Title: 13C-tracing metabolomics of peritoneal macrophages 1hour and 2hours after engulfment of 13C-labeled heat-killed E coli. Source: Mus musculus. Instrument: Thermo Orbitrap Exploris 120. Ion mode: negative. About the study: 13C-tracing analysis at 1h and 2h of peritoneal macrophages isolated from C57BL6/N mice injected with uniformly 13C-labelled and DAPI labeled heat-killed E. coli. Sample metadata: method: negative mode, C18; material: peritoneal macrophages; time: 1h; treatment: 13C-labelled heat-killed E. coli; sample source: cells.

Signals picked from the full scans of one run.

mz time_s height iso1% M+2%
698.471 180 1.3e5 - -
171.048 180 1.1e5 - -
121.030 180 1.0e5 - -
103.040 180 9.6e4 - -
752.560 180 8.0e4 - -
146.997 180 2.4e5 - -
407.060 180 1.3e5 - -
91.816 180 1.1e5 - -
185.075 180 1.1e5 - -
792.553 180 9.3e4 - -
445.256 180 8.7e4 - -
175.080 180 7.2e4 - -
242.176 180 6.7e4 - -
773.534 180 3.0e5 - -
781.475 180 1.6e5 - -
565.245 180 1.1e5 - -
91.317 181 2.7e5 - -
268.059 181 1.3e5 - -
484.330 181 1.0e5 - -
305.216 181 9.2e4 - -
336.966 181 7.6e4 - -
762.529 181 6.4e4 - -
83.025 181 5.2e5 - -
509.384 181 3.4e5 - -
365.289 181 1.9e5 - -
266.151 181 1.5e5 - -
323.221 181 1.1e5 - -
448.187 181 1.1e5 - -
510.342 181 1.0e5 - -
88.004 181 9.1e4 - -
383.257 181 8.7e4 - -
307.195 181 7.9e4 - -
275.050 181 7.8e4 - -
138.890 181 2.7e5 - -
313.192 181 2.6e5 - -
202.970 181 1.8e5 - -
806.487 181 1.7e5 - -
149.995 181 1.6e5 - -
513.303 181 1.1e5 - -
457.275 181 9.1e4 - -
277.058 181 8.1e4 - -
511.473 181 6.4e5 44 -
729.626 181 6.4e5 69 17
863.566 181 4.8e5 45 -
65.059 181 3.5e5 - -
561.438 181 3.0e5 39 -
374.132 181 2.3e5 - -
649.303 181 2.3e5 - -
147.959 181 1.4e5 - -
435.164 181 1.4e5 - -
315.254 181 1.3e5 - -
423.145 181 1.2e5 - -
501.248 181 1.1e5 - -
65.170 181 1.0e5 - -
381.241 181 7.6e4 - -
301.239 182 2.8e5 - -
591.333 182 2.6e5 - -
602.357 182 1.4e5 - -
533.455 182 1.2e5 - -
229.067 182 1.0e5 - -
734.436 182 8.5e4 - -
91.567 182 6.4e4 - -
123.902 182 3.6e5 - -
495.318 182 3.3e5 26 -
160.937 182 2.9e5 - -
613.560 182 1.2e5 - -
663.506 182 1.0e5 - -
202.076 182 9.6e4 - -
166.994 182 7.1e4 - -
80.975 182 1.9e5 - -
654.441 182 1.5e5 - -
673.965 182 1.2e5 - -
429.245 182 9.5e4 - -
403.325 182 8.8e4 - -
885.549 182 8.0e4 - -
409.291 182 3.1e5 - -
848.454 182 2.4e5 - -
575.482 182 2.1e5 - -
896.587 182 1.9e5 86 61
518.281 182 1.2e5 - -
509.394 182 1.1e5 - -
91.816 182 1.0e5 - -
525.357 182 1.0e5 - -
780.568 182 9.2e4 - -
824.442 182 9.0e4 - -
546.239 182 8.2e4 - -
261.985 182 6.8e4 - -
404.139 182 5.9e4 - -
344.175 183 5.9e5 - -
91.317 183 2.7e5 - -
488.271 183 2.3e5 - -
127.341 183 1.5e5 - -
741.526 183 1.5e5 - -
349.073 183 1.0e5 - -
850.647 183 1.0e5 - -
587.323 183 1.0e5 - -
174.840 183 9.4e4 - -
647.466 183 8.7e4 - -
341.044 183 1.5e5 - -
742.540 183 9.1e4 - -
101.024 184 7.4e4 - -
681.542 184 1.5e5 - -
255.088 184 1.5e5 - -
751.546 184 1.5e5 - -
457.275 184 7.6e4 - -
162.866 184 9.2e4 - -
75.009 184 5.9e4 - -
365.251 184 6.1e5 - -
611.544 184 5.7e5 46 -
317.225 184 2.9e5 - -
377.237 184 2.2e5 - -
275.071 184 2.1e5 - -
509.330 184 1.7e5 - -
160.943 184 1.2e5 - -
319.222 184 1.2e5 - -
126.905 184 1.0e5 - -
338.237 184 8.6e4 - -
611.329 184 7.4e4 - -
291.067 185 1.3e5 - -
83.170 185 1.2e5 - -
539.391 185 1.2e5 - -
547.422 185 8.5e4 - -
521.219 185 7.7e4 - -
574.478 185 3.4e5 - -
849.456 185 1.7e5 - -
673.481 185 1.1e5 - -
91.816 185 9.0e4 - -
172.843 185 7.6e4 - -
445.248 185 7.1e4 - -
71.014 185 2.0e5 - -
575.248 185 9.6e4 - -
798.557 185 8.1e4 - -
91.317 185 2.8e5 - -
813.546 185 1.2e5 - -
277.058 185 8.7e4 - -
837.547 185 8.1e4 - -
871.691 185 7.3e4 - -
134.897 186 3.7e5 - -
82.972 186 1.4e5 - -
411.288 186 1.0e5 - -
381.240 186 9.7e4 - -
97.328 186 8.6e4 - -
118.016 186 7.8e4 - -
816.575 186 7.7e4 - -
369.268 186 5.4e5 - -
343.177 186 2.3e5 - -
125.900 186 1.5e5 - -
135.042 186 1.5e5 - -
673.965 186 1.3e5 - -
433.332 186 1.0e5 - -
148.994 186 9.0e4 - -
514.370 186 8.3e4 - -
734.534 186 7.3e4 - -
775.548 186 1.1e5 - -
313.165 186 9.3e4 - -
824.442 186 8.9e4 - -
671.298 186 7.8e4 - -
158.871 187 2.3e5 - -
823.582 187 1.4e5 - -
180.034 187 1.0e5 - -
734.436 187 8.5e4 - -
378.294 187 8.1e4 - -
343.995 187 7.9e4 - -
617.482 187 6.9e4 - -
160.937 187 2.3e5 - -
158.912 187 1.4e5 - -
761.516 187 1.3e5 - -
845.632 187 1.1e5 - -
739.533 187 9.1e4 - -
141.924 187 8.3e4 - -
299.045 187 6.7e4 - -
256.846 187 6.5e4 - -
564.251 187 6.4e4 - -
471.274 188 1.3e5 - -
824.576 188 1.3e5 - -
591.343 188 1.0e5 - -
174.840 188 1.0e5 - -
129.056 188 6.0e4 - -
516.956 188 1.3e5 - -
844.607 188 1.1e5 - -
526.378 188 1.1e5 - -
307.195 188 1.0e5 - -
175.080 188 8.3e4 - -
807.491 188 7.0e4 - -
383.257 188 1.2e5 - -
757.572 188 2.1e5 69 -
125.900 188 1.8e5 - -
649.519 188 1.3e5 - -
151.874 188 1.2e5 - -
403.325 188 1.2e5 - -
365.289 188 1.2e5 - -
929.605 188 1.0e5 - -
407.060 188 1.0e5 - -
501.248 188 8.7e4 - -
65.482 188 8.3e4 - -
413.231 188 7.3e4 - -
82.057 188 6.6e4 - -
162.866 188 5.9e4 - -
750.535 189 4.6e5 - -
116.926 189 4.4e5 - -
367.246 189 2.5e5 - -
178.067 189 1.3e5 - -
712.485 189 1.1e5 - -
458.261 189 1.0e5 - -
814.516 189 9.2e4 - -
168.989 189 8.6e4 - -
662.378 189 7.5e4 - -
499.251 189 1.8e5 - -
395.239 189 1.0e5 - -
780.569 189 8.6e4 - -
327.180 189 8.6e4 - -
773.635 189 8.4e4 - -
755.564 189 7.9e4 - -
75.009 189 7.7e4 - -
451.291 189 7.2e4 - -
509.386 189 3.6e5 - -
403.138 189 3.6e5 - -
83.025 189 2.9e5 - -
154.869 189 2.8e5 - -
681.543 189 1.4e5 - -
309.174 189 1.3e5 - -
650.306 189 1.0e5 - -
597.368 189 9.0e4 - -
378.294 189 1.4e5 - -
375.286 189 1.1e5 - -
523.341 189 9.8e4 - -
398.258 189 9.8e4 - -
138.896 189 9.6e4 - -
365.227 189 9.1e4 - -
538.396 190 1.1e5 - -
824.648 190 1.1e5 - -
778.576 190 1.0e5 - -
101.024 190 7.7e4 - -
792.554 190 7.2e4 - -
313.165 190 6.1e4 - -
160.937 190 2.0e5 - -
699.478 190 1.3e5 - -
75.506 190 6.5e4 - -
199.007 190 1.3e5 - -
547.235 190 1.2e5 - -
871.691 190 8.8e4 - -
734.436 190 8.2e4 - -
481.331 191 6.1e5 - -
118.933 191 5.5e5 - -
420.153 191 3.1e5 - -
179.910 191 2.5e5 - -
91.317 191 2.4e5 - -
411.288 191 1.3e5 - -
798.557 191 1.2e5 - -
187.061 191 7.4e4 - -
369.268 191 4.8e5 - -
134.897 191 4.1e5 - -
420.153 191 3.4e5 - -
838.432 191 2.0e5 - -
509.330 191 1.9e5 - -
756.568 191 1.3e5 - -
814.516 191 1.2e5 - -
91.816 191 1.1e5 - -
844.481 191 9.0e4 - -
277.058 191 8.7e4 - -
148.994 191 8.3e4 - -
599.544 191 7.9e4 - -
759.578 191 4.3e5 - -
127.341 191 1.6e5 - -
160.943 191 1.3e5 - -
581.401 191 1.0e5 - -
192.083 191 1.0e5 - -
813.547 191 9.2e4 - -
525.357 191 8.4e4 - -
277.057 191 7.9e4 - -
701.538 191 7.5e4 - -
269.249 191 3.1e5 - -
157.863 191 2.6e5 - -
335.021 191 2.5e5 - -
513.303 191 1.4e5 - -
799.552 191 1.1e5 - -
611.329 191 1.1e5 - -
375.287 191 9.8e4 - -
187.098 191 9.7e4 - -
484.331 191 8.9e4 - -
275.049 191 7.8e4 - -
127.841 191 7.3e4 - -
345.174 191 7.0e4 - -
99.926 192 4.6e5 - -
521.219 192 1.4e5 - -
526.204 192 1.1e5 - -
218.852 192 1.1e5 - -
742.539 192 1.0e5 - -
119.947 192 9.9e4 - -
299.045 192 9.1e4 - -
176.884 192 8.4e4 - -
422.150 192 1.7e5 - -
429.245 192 9.4e4 - -
112.015 192 6.3e4 - -
115.921 192 1.1e5 - -
229.067 192 1.1e5 - -
760.582 192 1.0e5 - -
169.834 192 1.0e5 - -
116.926 192 4.3e5 - -
349.091 192 3.9e5 - -
175.080 192 1.1e5 - -
705.582 192 8.1e4 - -
739.533 192 7.8e4 - -
273.075 193 2.9e5 - -
659.379 193 2.7e5 - -
732.439 193 1.8e5 - -
505.376 193 1.0e5 - -
521.398 193 8.5e4 - -
97.328 193 8.1e4 - -
509.337 193 3.9e5 - -
114.936 193 2.3e5 - -
597.368 193 1.4e5 - -
836.544 193 1.4e5 - -
341.161 193 9.1e4 - -
539.326 193 7.4e4 - -
331.284 193 6.6e4 - -
279.047 193 5.0e5 - -
479.118 193 3.1e5 29 36
389.295 193 1.7e5 - -
125.900 193 1.1e5 - -
140.986 193 9.9e4 - -
413.231 193 8.8e4 - -
276.054 194 5.2e5 - -
344.170 194 2.8e5 - -
127.341 194 1.5e5 - -
305.216 194 1.1e5 - -
366.222 194 1.7e5 - -
509.342 194 1.5e5 - -
821.628 194 1.1e5 - -
551.363 194 1.1e5 - -
425.071 194 6.6e4 - -
160.937 194 2.9e5 - -
770.530 194 1.3e5 - -
824.647 194 1.3e5 - -
611.329 194 1.2e5 - -
178.913 194 1.0e5 - -
521.387 194 9.7e4 - -
623.215 194 8.7e4 - -
240.081 194 8.6e4 - -
467.232 194 1.5e5 - -
539.390 194 1.3e5 - -
536.406 194 1.2e5 - -
493.188 194 1.1e5 - -
185.075 194 1.0e5 - -
666.318 194 1.0e5 - -
587.324 194 9.0e4 - -
255.088 194 8.9e4 - -
902.522 194 8.7e4 - -
281.249 194 7.6e4 - -
278.050 195 2.8e5 - -
603.352 195 2.2e5 - -
411.234 195 1.4e5 - -
796.466 195 1.2e5 - -
167.837 195 8.7e4 - -
752.523 195 6.7e4 - -
342.173 195 6.1e5 - -
369.268 195 4.4e5 - -
433.167 195 2.8e5 - -
125.900 195 1.3e5 - -
538.397 195 1.0e5 - -
371.138 195 9.3e4 - -
156.945 195 4.6e5 - -
647.306 195 4.1e5 - -
617.483 195 1.4e5 - -
160.868 195 1.4e5 - -
592.336 195 1.0e5 - -
348.093 195 8.3e4 - -
443.142 195 7.9e4 - -
80.917 195 6.2e5 - -
108.902 195 2.2e5 - -
315.254 195 1.2e5 - -
365.289 195 1.2e5 - -
417.322 195 1.1e5 - -
313.165 195 9.4e4 - -
327.180 195 8.8e4 - -
149.905 195 8.1e4 - -
444.262 196 1.5e5 - -
135.042 196 1.5e5 - -
398.258 196 1.0e5 - -
402.145 196 1.0e5 - -
75.009 196 1.0e5 - -
237.099 196 7.7e4 - -
278.055 196 1.7e5 - -
367.216 196 1.3e5 - -
467.232 196 1.1e5 - -
395.239 196 9.5e4 - -
762.508 196 9.5e4 - -
804.471 196 7.7e4 - -
269.249 196 5.6e5 16 -
345.168 196 3.1e5 - -
481.115 196 1.5e5 - -
565.245 196 1.1e5 - -
375.285 196 9.3e4 - -
256.846 196 8.6e4 - -
686.470 196 8.3e4 - -
518.953 196 8.2e4 - -
754.575 196 7.3e4 - -
365.280 197 5.2e5 - -
420.154 197 2.6e5 - -
491.191 197 2.2e5 - -
